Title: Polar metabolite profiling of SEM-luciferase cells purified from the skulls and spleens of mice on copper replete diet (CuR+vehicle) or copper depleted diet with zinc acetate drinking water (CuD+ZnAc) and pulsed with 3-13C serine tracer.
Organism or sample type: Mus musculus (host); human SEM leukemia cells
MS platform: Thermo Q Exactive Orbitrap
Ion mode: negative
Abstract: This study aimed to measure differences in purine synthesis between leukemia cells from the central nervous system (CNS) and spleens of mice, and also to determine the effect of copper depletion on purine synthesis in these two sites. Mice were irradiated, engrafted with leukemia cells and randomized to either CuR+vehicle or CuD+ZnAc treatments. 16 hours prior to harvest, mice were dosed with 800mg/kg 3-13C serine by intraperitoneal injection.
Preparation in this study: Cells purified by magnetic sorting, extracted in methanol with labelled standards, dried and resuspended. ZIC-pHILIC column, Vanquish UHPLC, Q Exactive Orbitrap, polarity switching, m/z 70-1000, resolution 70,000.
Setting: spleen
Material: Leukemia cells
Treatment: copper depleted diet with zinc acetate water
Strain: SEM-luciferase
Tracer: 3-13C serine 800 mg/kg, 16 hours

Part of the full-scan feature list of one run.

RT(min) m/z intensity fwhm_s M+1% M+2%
1.66 136.892 1.7e5 7 - -
1.66 184.992 1.0e5 39 - -
1.68 861.557 1.6e6 22 49 29
1.68 465.306 1.5e6 9 42 -
1.68 838.567 1.0e6 21 54 -
1.68 404.762 5.7e5 17 - -
1.68 833.522 5.6e5 13 - -
1.68 832.518 5.2e5 12 - -
1.68 907.538 5.0e5 13 71 -
1.68 791.550 3.8e5 23 - -
1.68 745.507 3.2e5 10 - -
1.68 784.519 3.2e5 12 65 -
1.68 795.523 2.5e5 8 62 -
1.68 462.258 2.2e5 8 - -
1.68 821.537 2.0e5 7 - -
1.68 841.510 1.7e5 5 - -
1.68 830.502 1.5e5 7 - -
1.70 834.534 3.4e6 14 53 -
1.70 747.523 2.4e6 17 56 21
1.70 654.306 2.1e6 10 30 -
1.70 883.541 1.4e6 14 60 -
1.70 857.525 1.0e6 15 64 -
1.70 484.307 1.0e6 12 29 -
1.70 773.540 9.2e5 12 70 -
1.70 738.512 7.4e5 38 - -
1.70 760.520 7.2e5 10 - -
1.70 859.540 6.8e5 17 - -
1.70 808.518 6.7e5 16 - -
1.70 782.504 6.6e5 15 60 -
1.70 775.554 5.4e5 23 74 -
1.70 723.521 5.2e5 62 - -
1.70 746.516 5.0e5 26 - -
1.70 98.398 4.2e5 20 - -
1.70 337.313 3.4e5 16 - -
1.70 98.396 3.0e5 17 - -
1.70 98.509 2.4e5 8 - -
1.70 393.264 2.4e5 6 - -
1.70 778.580 2.2e5 5 - -
1.72 766.546 2.3e6 72 59 21
1.72 764.529 1.0e6 37 - -
